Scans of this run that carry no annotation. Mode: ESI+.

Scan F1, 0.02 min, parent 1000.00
#, mz, intensity
1, 53.0026, 86
2, 55.9347, 40
3, 56.9651, 16
4, 67.0544, 19
5, 70.0652, 27
6, 72.0445, 14
7, 72.9372, 100
8, 84.0808, 93
9, 89.9398, 15
10, 90.9477, 33
11, 98.9842, 79
12, 113.9636, 82
13, 115.9640, 17
14, 149.0232, 16

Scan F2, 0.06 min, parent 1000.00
#, mz, intensity
1, 53.0026, 76
2, 55.9348, 32
3, 56.9426, 13
4, 67.0544, 14
5, 70.0653, 27
6, 72.9373, 75
7, 84.0808, 100
8, 87.0040, 17
9, 88.0043, 16
10, 90.9478, 47
11, 98.9842, 71
12, 113.9637, 69
13, 115.9640, 14
14, 149.0233, 16

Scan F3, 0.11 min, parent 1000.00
#, mz, intensity
1, 53.0026, 70
2, 55.9347, 30
3, 56.9425, 15
4, 70.0652, 22
5, 72.9372, 69
6, 84.0808, 100
7, 87.0040, 21
8, 88.0042, 17
9, 90.9477, 69
10, 97.0075, 18
11, 98.9841, 73
12, 113.9636, 72
13, 115.9640, 15
14, 149.0232, 16

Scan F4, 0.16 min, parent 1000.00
#, mz, intensity
1, 53.0026, 67
2, 55.9347, 24
3, 56.9425, 26
4, 70.0652, 21
5, 72.9372, 91
6, 84.0808, 100
7, 87.0040, 36
8, 88.0042, 18
9, 90.9477, 74
10, 98.9841, 66
11, 108.9582, 18
12, 113.9636, 93
13, 131.9740, 21
14, 149.0231, 15

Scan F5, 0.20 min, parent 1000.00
#, mz, intensity
1, 53.0026, 27
2, 55.9347, 13
3, 56.9425, 19
4, 70.0652, 12
5, 72.9372, 70
6, 77.9987, 21
7, 84.0808, 62
8, 87.0040, 49
9, 90.9477, 57
10, 98.9842, 31
11, 99.9479, 10
12, 108.9582, 15
13, 113.9636, 100
14, 131.9741, 21

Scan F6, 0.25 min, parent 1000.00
#, mz, intensity
1, 53.0026, 44
2, 55.9347, 16
3, 56.9425, 24
4, 70.0652, 14
5, 72.9372, 86
6, 77.9987, 16
7, 84.0808, 62
8, 87.0040, 36
9, 90.9477, 78
10, 98.9842, 45
11, 99.9479, 16
12, 108.9582, 20
13, 113.9637, 100
14, 131.9741, 20

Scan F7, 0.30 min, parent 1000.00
#, mz, intensity
1, 53.0026, 32
2, 55.9347, 13
3, 56.9425, 26
4, 70.0652, 12
5, 72.9372, 79
6, 77.9988, 18
7, 84.0808, 60
8, 87.0040, 40
9, 90.9477, 65
10, 98.9841, 33
11, 99.9479, 13
12, 108.9582, 21
13, 113.9636, 100
14, 131.9741, 19

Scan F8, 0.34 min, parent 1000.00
#, mz, intensity
1, 53.0026, 37
2, 55.9348, 15
3, 56.9426, 27
4, 70.0653, 12
5, 72.9373, 81
6, 77.9988, 18
7, 84.0808, 64
8, 87.0041, 39
9, 90.9477, 68
10, 98.9842, 40
11, 99.9480, 14
12, 108.9583, 21
13, 113.9637, 100
14, 131.9741, 19

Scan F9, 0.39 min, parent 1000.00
#, mz, intensity
1, 53.0026, 44
2, 55.9347, 14
3, 56.9425, 27
4, 70.0652, 13
5, 72.9372, 87
6, 77.9987, 17
7, 84.0808, 70
8, 87.0040, 43
9, 90.9477, 70
10, 98.9841, 42
11, 99.9479, 14
12, 108.9582, 19
13, 113.9637, 100
14, 131.9741, 20

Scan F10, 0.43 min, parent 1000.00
#, mz, intensity
1, 53.0026, 49
2, 55.9347, 13
3, 56.9425, 28
4, 70.0653, 15
5, 72.9372, 84
6, 77.9987, 16
7, 84.0808, 75
8, 87.0040, 41
9, 90.9477, 75
10, 98.9842, 50
11, 99.9479, 17
12, 108.9582, 22
13, 113.9636, 100
14, 131.9740, 21

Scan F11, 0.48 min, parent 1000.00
#, mz, intensity
1, 53.0026, 29
2, 55.9347, 11
3, 56.9426, 21
4, 70.0653, 13
5, 72.9373, 70
6, 77.9988, 19
7, 84.0808, 59
8, 87.0041, 40
9, 90.9477, 60
10, 98.9842, 34
11, 99.9480, 11
12, 108.9583, 16
13, 113.9637, 100
14, 131.9741, 18

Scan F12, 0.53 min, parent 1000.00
#, mz, intensity
1, 53.0026, 67
2, 55.9347, 16
3, 56.9425, 27
4, 70.0653, 23
5, 72.9373, 85
6, 77.9987, 17
7, 84.0808, 97
8, 87.0040, 41
9, 90.9477, 81
10, 98.9842, 70
11, 108.9582, 20
12, 113.9637, 100
13, 131.9741, 16
14, 149.0231, 14

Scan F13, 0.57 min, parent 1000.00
#, mz, intensity
1, 53.0026, 67
2, 55.9348, 15
3, 56.9426, 27
4, 70.0653, 24
5, 72.9373, 85
6, 77.9988, 20
7, 84.0808, 100
8, 87.0041, 38
9, 90.9477, 69
10, 98.9842, 70
11, 99.9479, 17
12, 108.9582, 21
13, 113.9637, 100
14, 131.9741, 20

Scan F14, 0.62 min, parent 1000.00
#, mz, intensity
1, 53.0026, 47
2, 55.9347, 15
3, 56.9425, 23
4, 70.0653, 19
5, 72.9372, 76
6, 77.9988, 21
7, 84.0808, 85
8, 87.0040, 43
9, 90.9477, 66
10, 98.9842, 55
11, 99.9479, 15
12, 108.9582, 19
13, 113.9637, 100
14, 131.9741, 19

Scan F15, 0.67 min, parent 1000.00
#, mz, intensity
1, 53.0026, 65
2, 56.9425, 24
3, 67.0543, 13
4, 70.0652, 25
5, 72.9372, 67
6, 77.9987, 17
7, 84.0808, 100
8, 87.0040, 33
9, 90.9477, 65
10, 98.9842, 74
11, 108.9581, 16
12, 113.9636, 89
13, 131.9739, 15
14, 149.0231, 17

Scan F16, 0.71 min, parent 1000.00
#, mz, intensity
1, 53.0026, 65
2, 55.9347, 14
3, 56.9425, 24
4, 70.0653, 23
5, 72.9372, 72
6, 77.9987, 14
7, 84.0808, 100
8, 87.0040, 33
9, 90.9477, 71
10, 98.9842, 66
11, 108.9582, 16
12, 113.9637, 87
13, 131.9740, 15
14, 149.0232, 15

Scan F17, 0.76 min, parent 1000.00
#, mz, intensity
1, 53.0026, 58
2, 56.9425, 20
3, 70.0652, 21
4, 72.9372, 72
5, 77.9987, 18
6, 84.0808, 100
7, 87.0040, 35
8, 90.9477, 65
9, 98.9842, 62
10, 99.9479, 13
11, 108.9582, 16
12, 113.9637, 93
13, 131.9740, 14
14, 149.0231, 15

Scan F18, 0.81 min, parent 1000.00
#, mz, intensity
1, 53.0026, 63
2, 56.9425, 19
3, 67.0544, 13
4, 70.0652, 23
5, 72.0445, 13
6, 72.9372, 61
7, 77.9987, 13
8, 84.0808, 100
9, 87.0040, 27
10, 90.9477, 55
11, 98.9841, 65
12, 108.9582, 16
13, 113.9636, 74
14, 149.0231, 14

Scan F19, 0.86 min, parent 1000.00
#, mz, intensity
1, 53.0026, 66
2, 56.9425, 18
3, 70.0652, 21
4, 72.9372, 64
5, 77.9987, 15
6, 84.0808, 100
7, 87.0040, 31
8, 90.9477, 65
9, 97.0075, 13
10, 98.9842, 71
11, 108.9582, 14
12, 113.9637, 81
13, 131.9740, 13
14, 149.0232, 14

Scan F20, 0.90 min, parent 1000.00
#, mz, intensity
1, 53.0026, 57
2, 56.9425, 19
3, 67.0544, 12
4, 70.0653, 25
5, 72.0445, 13
6, 72.9372, 57
7, 77.9988, 16
8, 84.0808, 100
9, 87.0040, 26
10, 90.9477, 55
11, 98.9842, 64
12, 108.9582, 12
13, 113.9637, 78
14, 149.0232, 14

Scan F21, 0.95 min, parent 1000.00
#, mz, intensity
1, 53.0026, 62
2, 55.9347, 12
3, 56.9425, 20
4, 62.0241, 13
5, 70.0653, 24
6, 71.0292, 41
7, 72.9372, 59
8, 77.9988, 15
9, 84.0808, 100
10, 87.0040, 31
11, 90.9477, 55
12, 98.9842, 62
13, 113.9637, 77
14, 149.0232, 14

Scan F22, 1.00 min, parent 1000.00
#, mz, intensity
1, 53.0026, 16
2, 60.0218, 17
3, 62.0240, 33
4, 68.9823, 14
5, 71.0292, 100
6, 72.0279, 14
7, 72.9372, 13
8, 82.0138, 32
9, 84.0808, 24
10, 84.9597, 12
11, 86.9927, 29
12, 98.9841, 14
13, 100.0243, 25
14, 113.9636, 14

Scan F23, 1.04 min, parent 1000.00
#, mz, intensity
1, 53.0026, 12
2, 56.9651, 11
3, 58.9981, 9
4, 60.0217, 16
5, 62.0240, 30
6, 68.9823, 17
7, 71.0292, 100
8, 72.0279, 14
9, 82.0138, 38
10, 84.0807, 18
11, 84.9597, 18
12, 86.9927, 33
13, 92.0525, 9
14, 100.0243, 28

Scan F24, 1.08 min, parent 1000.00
#, mz, intensity
1, 53.0026, 19
2, 56.9651, 14
3, 60.0218, 16
4, 62.0240, 25
5, 68.9823, 26
6, 71.0292, 100
7, 82.0138, 44
8, 84.0808, 42
9, 84.9597, 33
10, 86.9927, 53
11, 90.9766, 25
12, 98.9841, 18
13, 100.0243, 33
14, 105.0032, 16

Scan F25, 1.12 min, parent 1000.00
#, mz, intensity
1, 53.0027, 55
2, 53.0390, 46
3, 62.0241, 25
4, 71.0293, 91
5, 80.0495, 32
6, 80.9480, 62
7, 82.0139, 26
8, 84.0809, 82
9, 84.9597, 23
10, 86.9928, 30
11, 90.9767, 38
12, 96.0445, 30
13, 98.9842, 32
14, 108.0445, 100

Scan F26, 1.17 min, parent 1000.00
#, mz, intensity
1, 53.0027, 31
2, 53.0390, 46
3, 55.0183, 15
4, 67.0419, 21
5, 68.0497, 12
6, 70.0653, 13
7, 80.0496, 44
8, 80.9479, 20
9, 82.0652, 14
10, 84.0809, 29
11, 96.0445, 42
12, 98.9842, 12
13, 108.0445, 100
14, 110.0602, 60

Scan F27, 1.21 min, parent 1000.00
#, mz, intensity
1, 53.0027, 26
2, 53.0390, 39
3, 55.0546, 11
4, 65.0389, 13
5, 67.0419, 32
6, 68.0497, 11
7, 70.0653, 22
8, 80.0496, 46
9, 82.0652, 24
10, 84.0809, 27
11, 96.0445, 43
12, 108.0445, 82
13, 110.0602, 100
14, 124.0756, 12

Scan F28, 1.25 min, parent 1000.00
#, mz, intensity
1, 53.0026, 29
2, 53.0390, 41
3, 67.0419, 31
4, 70.0653, 33
5, 80.0496, 51
6, 82.0652, 24
7, 84.0808, 31
8, 96.0445, 33
9, 98.9842, 16
10, 108.0445, 79
11, 110.0601, 100
12, 113.9637, 15
13, 164.0930, 17
14, 181.0971, 16

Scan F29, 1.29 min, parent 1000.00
#, mz, intensity
1, 53.0027, 35
2, 53.0390, 42
3, 67.0419, 32
4, 70.0654, 51
5, 72.9373, 19
6, 80.0496, 50
7, 82.0652, 22
8, 84.0809, 42
9, 96.0445, 33
10, 98.9843, 24
11, 108.0445, 80
12, 110.0602, 100
13, 113.9638, 27
14, 181.0972, 17

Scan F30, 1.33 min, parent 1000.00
#, mz, intensity
1, 53.0027, 54
2, 53.0390, 52
3, 67.0419, 34
4, 70.0654, 84
5, 72.9373, 46
6, 80.0496, 69
7, 82.0652, 26
8, 84.0809, 82
9, 90.9478, 41
10, 96.0445, 42
11, 98.9843, 52
12, 108.0445, 98
13, 110.0602, 100
14, 113.9638, 69

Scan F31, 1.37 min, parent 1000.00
#, mz, intensity
1, 53.0027, 55
2, 53.0390, 36
3, 70.0654, 72
4, 72.9373, 52
5, 77.9988, 21
6, 80.0496, 31
7, 84.0809, 100
8, 87.0042, 42
9, 90.9478, 53
10, 96.0445, 23
11, 98.9844, 71
12, 108.0445, 60
13, 110.0602, 41
14, 113.9639, 79

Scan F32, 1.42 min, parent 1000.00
#, mz, intensity
1, 53.0026, 54
2, 53.0390, 21
3, 55.0546, 19
4, 56.9426, 19
5, 70.0653, 58
6, 72.9373, 59
7, 84.0809, 100
8, 87.0041, 29
9, 90.9478, 54
10, 98.9843, 81
11, 108.0444, 30
12, 110.0601, 26
13, 113.9638, 90
14, 149.0233, 18

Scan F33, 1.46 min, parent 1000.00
#, mz, intensity
1, 53.0026, 62
2, 55.0546, 18
3, 56.9426, 23
4, 67.0545, 20
5, 70.0653, 52
6, 72.0445, 17
7, 72.9373, 66
8, 84.0809, 91
9, 87.0041, 20
10, 90.9478, 66
11, 98.9843, 100
12, 108.0444, 16
13, 113.9637, 78
14, 149.0233, 24

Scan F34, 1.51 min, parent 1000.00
#, mz, intensity
1, 53.0026, 72
2, 55.0546, 20
3, 55.9347, 24
4, 56.9425, 34
5, 57.0702, 16
6, 67.0544, 21
7, 70.0653, 49
8, 72.0445, 15
9, 72.9372, 62
10, 84.0808, 85
11, 90.9477, 58
12, 98.9842, 100
13, 113.9637, 51
14, 149.0232, 22

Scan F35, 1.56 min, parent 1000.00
#, mz, intensity
1, 53.0026, 90
2, 55.0546, 20
3, 55.9347, 21
4, 56.9426, 36
5, 57.0702, 17
6, 67.0544, 24
7, 70.0653, 54
8, 72.9373, 52
9, 81.0699, 20
10, 84.0808, 73
11, 90.9478, 40
12, 98.9842, 100
13, 113.9637, 21
14, 149.0233, 20

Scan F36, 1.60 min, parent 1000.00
#, mz, intensity
1, 53.0026, 100
2, 53.0390, 18
3, 55.0546, 23
4, 56.9426, 27
5, 67.0419, 16
6, 67.0544, 24
7, 70.0653, 51
8, 72.9373, 31
9, 80.0495, 16
10, 81.0699, 18
11, 84.0808, 50
12, 90.9477, 31
13, 98.9842, 76
14, 110.0600, 40

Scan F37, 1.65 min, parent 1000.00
#, mz, intensity
1, 53.0026, 100
2, 55.0546, 29
3, 67.0418, 37
4, 70.0653, 75
5, 72.9372, 39
6, 80.0495, 35
7, 82.0651, 26
8, 84.0808, 74
9, 86.0600, 31
10, 90.9477, 29
11, 98.9842, 67
12, 110.0601, 95
13, 113.9636, 25
14, 164.0930, 43

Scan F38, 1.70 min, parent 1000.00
#, mz, intensity
1, 53.0026, 100
2, 55.0546, 26
3, 67.0418, 28
4, 70.0653, 77
5, 72.9372, 50
6, 80.0494, 28
7, 84.0808, 92
8, 86.0600, 44
9, 90.9477, 37
10, 98.9842, 75
11, 110.0600, 71
12, 113.9636, 44
13, 125.0708, 28
14, 164.0930, 43

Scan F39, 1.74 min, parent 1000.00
#, mz, intensity
1, 53.0026, 79
2, 70.0653, 69
3, 72.9373, 46
4, 84.0809, 100
5, 86.0601, 32
6, 90.9477, 36
7, 98.9843, 65
8, 110.0601, 30
9, 113.0294, 38
10, 113.9637, 49
11, 125.0709, 29
12, 130.0652, 66
13, 132.0807, 33
14, 181.0971, 49

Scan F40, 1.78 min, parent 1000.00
#, mz, intensity
1, 53.0027, 45
2, 70.0654, 52
3, 72.9373, 31
4, 84.0809, 79
5, 90.9478, 20
6, 98.9843, 46
7, 113.0295, 49
8, 113.9638, 37
9, 115.0543, 18
10, 125.0710, 29
11, 130.0652, 67
12, 132.0808, 37
13, 160.0757, 37
14, 181.0973, 100

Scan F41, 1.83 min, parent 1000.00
#, mz, intensity
1, 53.0026, 51
2, 70.0653, 69
3, 72.0445, 14
4, 72.9373, 30
5, 84.0809, 74
6, 90.9477, 26
7, 98.9842, 53
8, 113.0294, 29
9, 113.9637, 37
10, 125.0709, 27
11, 130.0651, 44
12, 132.0807, 22
13, 160.0756, 18
14, 181.0972, 100

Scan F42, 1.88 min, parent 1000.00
#, mz, intensity
1, 53.0027, 70
2, 55.0547, 17
3, 70.0654, 100
4, 72.0446, 23
5, 72.9373, 44
6, 84.0809, 98
7, 87.0041, 17
8, 90.9478, 39
9, 98.0601, 18
10, 98.9843, 72
11, 113.9638, 51
12, 125.0710, 25
13, 130.0652, 29
14, 181.0973, 97

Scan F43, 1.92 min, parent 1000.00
#, mz, intensity
1, 53.0027, 28
2, 55.0546, 10
3, 67.0545, 9
4, 70.0654, 100
5, 72.0446, 21
6, 72.9373, 21
7, 84.0809, 46
8, 87.0041, 11
9, 90.9478, 18
10, 98.0602, 20
11, 98.9843, 33
12, 113.9638, 29
13, 169.0971, 10
14, 181.0972, 19

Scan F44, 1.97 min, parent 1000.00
#, mz, intensity
1, 53.0026, 61
2, 55.0546, 21
3, 56.9425, 12
4, 67.0544, 12
5, 70.0653, 100
6, 72.0445, 22
7, 72.9372, 35
8, 84.0808, 74
9, 87.0040, 16
10, 90.9477, 30
11, 98.0600, 16
12, 98.9842, 60
13, 113.9637, 38
14, 149.0232, 12

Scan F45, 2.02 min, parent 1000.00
#, mz, intensity
1, 53.0026, 81
2, 53.0390, 16
3, 55.0546, 34
4, 65.0388, 23
5, 67.0544, 17
6, 70.0653, 100
7, 72.0445, 21
8, 72.9373, 44
9, 84.0808, 86
10, 87.0040, 19
11, 90.9477, 39
12, 98.0600, 17
13, 98.9842, 66
14, 113.9637, 54

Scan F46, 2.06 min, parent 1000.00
#, mz, intensity
1, 53.0027, 56
2, 53.0391, 19
3, 55.0548, 44
4, 65.0390, 27
5, 70.0655, 100
6, 72.0447, 19
7, 72.9374, 40
8, 80.0496, 16
9, 83.0493, 17
10, 84.0811, 88
11, 87.0043, 29
12, 90.9479, 27
13, 98.9844, 40
14, 113.9640, 65

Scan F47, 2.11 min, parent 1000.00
#, mz, intensity
1, 53.0027, 88
2, 53.0391, 23
3, 55.0547, 40
4, 60.0448, 19
5, 65.0389, 28
6, 67.0546, 29
7, 70.0655, 64
8, 72.9374, 48
9, 80.0496, 24
10, 84.0810, 100
11, 87.0042, 21
12, 90.9479, 45
13, 98.9844, 74
14, 113.9639, 65

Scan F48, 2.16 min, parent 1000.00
#, mz, intensity
1, 53.0027, 86
2, 53.0391, 17
3, 55.0547, 32
4, 60.0448, 24
5, 65.0390, 22
6, 67.0546, 31
7, 70.0655, 56
8, 72.9374, 49
9, 80.0496, 16
10, 84.0810, 100
11, 87.0042, 22
12, 90.9480, 48
13, 98.9845, 75
14, 113.9640, 66

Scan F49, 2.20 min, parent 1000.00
#, mz, intensity
1, 53.0027, 32
2, 55.0547, 26
3, 60.0448, 100
4, 67.0545, 33
5, 70.0654, 49
6, 72.9374, 41
7, 84.0810, 69
8, 85.0649, 30
9, 87.0042, 20
10, 88.0758, 18
11, 90.9478, 29
12, 98.9844, 53
13, 100.0758, 27
14, 113.9639, 54

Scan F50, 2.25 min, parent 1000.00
#, mz, intensity
1, 53.0026, 77
2, 55.0546, 22
3, 56.9425, 16
4, 60.0447, 23
5, 67.0544, 32
6, 70.0653, 51
7, 72.9372, 44
8, 84.0808, 100
9, 85.0647, 16
10, 87.0040, 22
11, 90.9477, 41
12, 98.9842, 71
13, 113.9637, 56
14, 120.0555, 20

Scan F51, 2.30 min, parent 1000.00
#, mz, intensity
1, 53.0027, 75
2, 55.0547, 20
3, 56.9427, 17
4, 60.0448, 18
5, 67.0546, 29
6, 70.0655, 53
7, 72.9374, 49
8, 84.0810, 100
9, 87.0042, 22
10, 90.9479, 46
11, 98.9844, 70
12, 113.9640, 61
13, 120.0559, 45
14, 149.0236, 16

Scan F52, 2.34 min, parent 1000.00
#, mz, intensity
1, 53.0026, 42
2, 55.0546, 13
3, 56.9425, 17
4, 60.0446, 12
5, 67.0544, 16
6, 70.0653, 42
7, 72.9372, 56
8, 77.9987, 17
9, 84.0808, 100
10, 87.0040, 36
11, 90.9477, 40
12, 98.9841, 40
13, 113.9636, 83
14, 120.0555, 63

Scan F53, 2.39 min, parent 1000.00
#, mz, intensity
1, 53.0026, 67
2, 53.0390, 17
3, 55.0546, 17
4, 56.9426, 16
5, 67.0545, 18
6, 70.0654, 52
7, 72.9373, 47
8, 84.0809, 100
9, 87.0041, 18
10, 90.9478, 38
11, 98.9843, 67
12, 113.9638, 57
13, 120.0557, 49
14, 121.0760, 24

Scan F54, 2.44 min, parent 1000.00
#, mz, intensity
1, 53.0027, 74
2, 53.0391, 17
3, 55.0547, 14
4, 67.0545, 17
5, 70.0654, 50
6, 72.9374, 54
7, 84.0810, 100
8, 87.0042, 22
9, 90.9479, 53
10, 98.9844, 73
11, 113.9639, 64
12, 120.0557, 25
13, 121.0761, 24
14, 164.0932, 21

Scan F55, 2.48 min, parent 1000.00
#, mz, intensity
1, 53.0027, 63
2, 55.0546, 16
3, 56.9426, 15
4, 67.0545, 14
5, 70.0654, 40
6, 72.9373, 49
7, 84.0809, 100
8, 87.0041, 20
9, 90.9478, 38
10, 98.9843, 65
11, 113.9638, 64
12, 121.0760, 20
13, 149.0234, 15
14, 164.0932, 52

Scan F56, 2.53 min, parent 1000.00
#, mz, intensity
1, 53.0027, 66
2, 56.9426, 16
3, 67.0545, 17
4, 70.0654, 72
5, 72.0446, 16
6, 72.9373, 48
7, 84.0809, 100
8, 87.0041, 20
9, 90.9478, 42
10, 98.0601, 18
11, 98.9843, 71
12, 113.9638, 66
13, 136.0506, 20
14, 164.0932, 76

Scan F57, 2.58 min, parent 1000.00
#, mz, intensity
1, 53.0026, 73
2, 55.0546, 13
3, 56.9425, 15
4, 67.0544, 14
5, 70.0653, 50
6, 72.9372, 48
7, 84.0808, 100
8, 87.0040, 21
9, 90.9476, 38
10, 98.9842, 69
11, 113.9636, 62
12, 130.0649, 15
13, 136.0504, 18
14, 164.0930, 64

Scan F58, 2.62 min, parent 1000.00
#, mz, intensity
1, 53.0026, 45
2, 56.9426, 18
3, 70.0653, 42
4, 72.9373, 61
5, 77.9988, 20
6, 84.0808, 100
7, 87.0041, 36
8, 88.0757, 15
9, 90.9478, 53
10, 98.9842, 57
11, 106.9920, 14
12, 113.9637, 95
13, 130.0651, 36
14, 164.0930, 49

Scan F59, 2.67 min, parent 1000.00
#, mz, intensity
1, 53.0027, 72
2, 55.0547, 13
3, 56.9426, 14
4, 67.0545, 15
5, 70.0654, 42
6, 72.0446, 13
7, 72.9373, 43
8, 84.0809, 100
9, 87.0041, 21
10, 90.9478, 46
11, 98.9844, 78
12, 113.9639, 60
13, 130.0652, 34
14, 149.0234, 14

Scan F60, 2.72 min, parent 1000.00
#, mz, intensity
1, 53.0027, 64
2, 53.0390, 13
3, 55.0546, 12
4, 56.9426, 15
5, 70.0654, 36
6, 72.9373, 45
7, 77.9988, 13
8, 84.0809, 100
9, 87.0041, 20
10, 90.9478, 36
11, 98.9843, 62
12, 113.9638, 61
13, 130.0651, 24
14, 149.0233, 13

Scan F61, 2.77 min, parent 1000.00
#, mz, intensity
1, 53.0026, 62
2, 53.0390, 18
3, 55.0546, 13
4, 56.9426, 14
5, 70.0653, 36
6, 72.9373, 48
7, 77.9988, 13
8, 84.0808, 100
9, 87.0040, 23
10, 90.9477, 39
11, 98.9842, 68
12, 113.9637, 58
13, 130.0650, 17
14, 149.0232, 12

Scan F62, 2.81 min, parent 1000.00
#, mz, intensity
1, 53.0026, 64
2, 53.0389, 20
3, 55.0546, 14
4, 56.9425, 15
5, 67.0544, 14
6, 70.0653, 41
7, 72.0444, 15
8, 72.9372, 45
9, 84.0808, 100
10, 87.0040, 23
11, 90.9476, 39
12, 98.9842, 70
13, 113.9636, 65
14, 149.0231, 16

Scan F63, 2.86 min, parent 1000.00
#, mz, intensity
1, 53.0026, 69
2, 53.0390, 20
3, 55.0546, 15
4, 56.9426, 16
5, 67.0544, 14
6, 70.0653, 40
7, 72.9373, 47
8, 80.0495, 15
9, 84.0808, 100
10, 87.0041, 20
11, 90.9477, 40
12, 98.9842, 75
13, 113.9637, 60
14, 149.0232, 16

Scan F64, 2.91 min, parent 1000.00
#, mz, intensity
1, 53.0027, 43
2, 56.9426, 18
3, 70.0654, 33
4, 72.0446, 13
5, 72.9373, 56
6, 77.9988, 22
7, 80.0496, 12
8, 84.0809, 100
9, 87.0042, 33
10, 88.0758, 15
11, 90.9478, 46
12, 98.9843, 53
13, 106.9920, 12
14, 113.9638, 92

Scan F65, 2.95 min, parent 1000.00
#, mz, intensity
1, 53.0026, 64
2, 53.0390, 16
3, 55.0546, 12
4, 56.9426, 13
5, 67.0544, 13
6, 70.0653, 34
7, 72.0445, 12
8, 72.9373, 42
9, 84.0809, 100
10, 87.0041, 22
11, 90.9478, 39
12, 98.9843, 70
13, 113.9638, 57
14, 149.0234, 13

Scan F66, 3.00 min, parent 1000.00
#, mz, intensity
1, 53.0026, 67
2, 53.0390, 14
3, 55.0546, 14
4, 56.9425, 12
5, 67.0544, 15
6, 70.0653, 35
7, 72.9372, 45
8, 77.9987, 13
9, 84.0808, 100
10, 87.0040, 20
11, 90.9477, 37
12, 98.9842, 71
13, 113.9637, 61
14, 149.0232, 14

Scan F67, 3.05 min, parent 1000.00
#, mz, intensity
1, 53.0026, 44
2, 53.0390, 14
3, 56.9426, 16
4, 56.9652, 12
5, 70.0654, 35
6, 72.9373, 56
7, 77.9988, 21
8, 84.0809, 100
9, 87.0041, 30
10, 88.0757, 16
11, 90.9478, 42
12, 98.9843, 50
13, 106.9920, 13
14, 113.9638, 87

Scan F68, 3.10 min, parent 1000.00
#, mz, intensity
1, 53.0026, 62
2, 53.0389, 20
3, 56.9425, 15
4, 67.0544, 14
5, 70.0653, 33
6, 72.9372, 39
7, 81.0335, 14
8, 84.0808, 100
9, 87.0040, 20
10, 90.9477, 33
11, 98.9842, 67
12, 113.9636, 57
13, 149.0231, 15
14, 178.1335, 17

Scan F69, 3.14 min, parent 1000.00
#, mz, intensity
1, 53.0026, 64
2, 53.0389, 22
3, 56.9425, 14
4, 67.0544, 14
5, 70.0653, 38
6, 72.9372, 43
7, 81.0335, 17
8, 84.0808, 100
9, 87.0040, 21
10, 90.9477, 43
11, 98.9842, 66
12, 113.9636, 64
13, 149.0232, 16
14, 178.1336, 20

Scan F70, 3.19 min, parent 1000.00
#, mz, intensity
1, 53.0026, 49
2, 53.0390, 21
3, 56.9426, 16
4, 70.0653, 41
5, 72.9373, 51
6, 77.9988, 21
7, 81.0335, 16
8, 84.0809, 100
9, 87.0041, 29
10, 90.9478, 49
11, 98.9843, 57
12, 107.0492, 15
13, 113.9638, 87
14, 178.1338, 21

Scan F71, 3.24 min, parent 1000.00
#, mz, intensity
1, 53.0026, 56
2, 53.0390, 21
3, 55.0546, 13
4, 70.0653, 40
5, 72.9373, 40
6, 84.0809, 100
7, 87.0041, 22
8, 90.9477, 32
9, 98.9843, 63
10, 107.0491, 16
11, 113.9638, 58
12, 128.0494, 15
13, 146.0599, 15
14, 149.0232, 15

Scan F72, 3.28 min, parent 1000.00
#, mz, intensity
1, 53.0027, 50
2, 53.0390, 36
3, 70.0654, 65
4, 72.9373, 38
5, 81.0336, 22
6, 84.0809, 100
7, 90.9478, 27
8, 98.9843, 58
9, 107.0492, 36
10, 113.1074, 19
11, 113.9638, 44
12, 127.0390, 27
13, 146.0601, 21
14, 156.0444, 18

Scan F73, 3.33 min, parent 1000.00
#, mz, intensity
1, 53.0026, 59
2, 53.0390, 24
3, 70.0654, 54
4, 72.9373, 36
5, 84.0809, 100
6, 87.0041, 18
7, 90.9478, 32
8, 91.0542, 14
9, 98.9843, 62
10, 107.0492, 28
11, 113.9638, 54
12, 128.0494, 20
13, 146.0600, 38
14, 156.0443, 17

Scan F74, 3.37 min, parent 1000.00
#, mz, intensity
1, 53.0027, 53
2, 53.0391, 28
3, 70.0654, 68
4, 72.9374, 37
5, 84.0810, 100
6, 87.0042, 19
7, 90.9479, 32
8, 91.0543, 19
9, 98.9844, 64
10, 107.0493, 41
11, 113.9639, 57
12, 128.0495, 17
13, 136.0758, 21
14, 146.0602, 52

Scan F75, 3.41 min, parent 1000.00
#, mz, intensity
1, 53.0027, 52
2, 53.0391, 27
3, 67.0545, 13
4, 70.0654, 76
5, 72.9374, 39
6, 84.0810, 100
7, 87.0042, 20
8, 90.9479, 32
9, 91.0544, 17
10, 98.9844, 67
11, 107.0493, 47
12, 113.9639, 55
13, 136.0758, 20
14, 146.0602, 46

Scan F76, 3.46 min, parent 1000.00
#, mz, intensity
1, 53.0026, 56
2, 53.0389, 21
3, 70.0652, 84
4, 72.9372, 38
5, 84.0807, 100
6, 86.0963, 14
7, 87.0039, 17
8, 90.9476, 30
9, 98.9841, 68
10, 107.0490, 39
11, 113.9636, 53
12, 136.0755, 22
13, 146.0598, 28
14, 149.0231, 16

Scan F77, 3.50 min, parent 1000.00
#, mz, intensity
1, 53.0026, 43
2, 53.0390, 15
3, 55.0546, 12
4, 70.0654, 84
5, 72.9373, 31
6, 84.0809, 100
7, 87.0041, 19
8, 90.9478, 22
9, 98.9843, 56
10, 107.0492, 23
11, 113.9638, 46
12, 136.0757, 17
13, 149.0234, 13
14, 197.1284, 17

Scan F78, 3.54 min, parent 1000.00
#, mz, intensity
1, 53.0026, 35
2, 70.0653, 100
3, 72.0809, 18
4, 72.9372, 20
5, 84.0808, 68
6, 87.0040, 12
7, 90.9477, 17
8, 98.0601, 15
9, 98.9842, 47
10, 107.0491, 16
11, 113.9637, 31
12, 126.0310, 10
13, 136.0757, 22
14, 197.1284, 16

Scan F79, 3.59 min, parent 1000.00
#, mz, intensity
1, 53.0026, 29
2, 70.0653, 100
3, 72.0809, 24
4, 72.9372, 17
5, 84.0808, 58
6, 87.0040, 10
7, 90.9477, 12
8, 98.0600, 17
9, 98.9842, 39
10, 100.0756, 10
11, 107.0491, 14
12, 113.9636, 25
13, 136.0756, 21
14, 197.1283, 22

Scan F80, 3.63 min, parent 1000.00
#, mz, intensity
1, 53.0026, 23
2, 55.0545, 10
3, 70.0653, 100
4, 72.0809, 33
5, 72.9372, 21
6, 84.0808, 69
7, 87.0040, 13
8, 90.9476, 12
9, 98.0600, 17
10, 98.9841, 28
11, 100.0756, 10
12, 113.9636, 32
13, 136.0756, 14
14, 197.1282, 23

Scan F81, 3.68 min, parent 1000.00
#, mz, intensity
1, 53.0026, 28
2, 55.0546, 10
3, 70.0653, 100
4, 72.0809, 51
5, 72.9372, 18
6, 84.0808, 64
7, 90.9476, 13
8, 98.0600, 26
9, 98.9841, 39
10, 100.0756, 10
11, 113.9636, 26
12, 124.1119, 13
13, 154.0734, 11
14, 197.1283, 24

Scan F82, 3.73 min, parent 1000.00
#, mz, intensity
1, 53.0027, 25
2, 70.0654, 100
3, 72.0810, 75
4, 72.9373, 17
5, 84.0809, 52
6, 90.9478, 14
7, 98.0602, 38
8, 98.9843, 37
9, 100.0757, 13
10, 113.9638, 25
11, 124.1122, 19
12, 154.0737, 13
13, 169.1335, 13
14, 197.1286, 26

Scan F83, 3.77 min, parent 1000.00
#, mz, intensity
1, 53.0026, 21
2, 55.0546, 11
3, 70.0653, 100
4, 72.0809, 83
5, 72.9372, 15
6, 84.0808, 48
7, 98.0601, 42
8, 98.9842, 29
9, 100.0756, 10
10, 113.9636, 19
11, 124.1120, 19
12, 154.0735, 15
13, 169.1333, 12
14, 197.1283, 26

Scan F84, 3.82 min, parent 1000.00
#, mz, intensity
1, 53.0026, 16
2, 55.0546, 11
3, 70.0653, 100
4, 72.0809, 88
5, 72.9372, 13
6, 84.0808, 40
7, 98.0601, 45
8, 98.9842, 24
9, 100.0757, 12
10, 113.9637, 17
11, 124.1121, 21
12, 154.0736, 17
13, 169.1335, 14
14, 197.1285, 29

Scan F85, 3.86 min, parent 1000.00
#, mz, intensity
1, 53.0025, 33
2, 55.0545, 14
3, 70.0652, 100
4, 72.0808, 82
5, 72.9371, 21
6, 84.0807, 75
7, 87.0039, 13
8, 90.9476, 15
9, 98.0600, 41
10, 98.9841, 47
11, 113.9635, 31
12, 124.1119, 19
13, 154.0733, 14
14, 197.1281, 24

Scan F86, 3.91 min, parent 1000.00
#, mz, intensity
1, 53.0026, 35
2, 70.0654, 94
3, 72.0810, 68
4, 72.9373, 42
5, 77.9988, 21
6, 84.0809, 100
7, 87.0041, 34
8, 88.0757, 16
9, 90.9478, 35
10, 98.0602, 33
11, 98.9843, 53
12, 113.9638, 83
13, 121.0648, 24
14, 197.1285, 18

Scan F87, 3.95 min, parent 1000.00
#, mz, intensity
1, 53.0026, 52
2, 70.0652, 100
3, 72.0809, 60
4, 72.9372, 35
5, 84.0807, 99
6, 87.0040, 20
7, 90.9476, 31
8, 91.0541, 17
9, 98.0600, 30
10, 98.9841, 67
11, 113.9636, 55
12, 120.0806, 16
13, 121.0646, 44
14, 197.1281, 17

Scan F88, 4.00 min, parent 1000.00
#, mz, intensity
1, 53.0026, 50
2, 67.0544, 11
3, 70.0653, 73
4, 72.0809, 37
5, 72.9372, 33
6, 84.0808, 100
7, 87.0040, 21
8, 90.9477, 25
9, 91.0541, 16
10, 98.0600, 17
11, 98.9842, 60
12, 113.9636, 46
13, 121.0647, 54
14, 149.0232, 12

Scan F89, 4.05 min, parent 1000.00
#, mz, intensity
1, 53.0026, 36
2, 70.0654, 57
3, 72.0810, 23
4, 72.9373, 41
5, 77.9989, 19
6, 84.0809, 100
7, 87.0041, 32
8, 88.0758, 16
9, 90.9478, 32
10, 91.0543, 16
11, 93.0700, 18
12, 98.9843, 51
13, 113.9638, 74
14, 121.0649, 95

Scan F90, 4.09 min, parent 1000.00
#, mz, intensity
1, 53.0027, 35
2, 70.0654, 51
3, 72.0810, 19
4, 72.9373, 25
5, 84.0809, 75
6, 87.0041, 16
7, 90.9478, 22
8, 91.0543, 19
9, 93.0700, 20
10, 98.0601, 13
11, 98.9843, 47
12, 103.0543, 15
13, 113.9638, 43
14, 121.0649, 100

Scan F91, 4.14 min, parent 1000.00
#, mz, intensity
1, 53.0026, 26
2, 70.0652, 30
3, 72.0808, 11
4, 72.9372, 19
5, 84.0807, 55
6, 87.0039, 12
7, 90.9476, 15
8, 91.0542, 16
9, 93.0698, 19
10, 98.9841, 33
11, 103.0541, 16
12, 113.9636, 29
13, 121.0647, 100
14, 147.0915, 12

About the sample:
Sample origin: Actinokineospora sp. EG49
MS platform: Q Exactive
Method: Q Exactive
Strain: EG49
Title: Actinokineospora EG49 elicitation
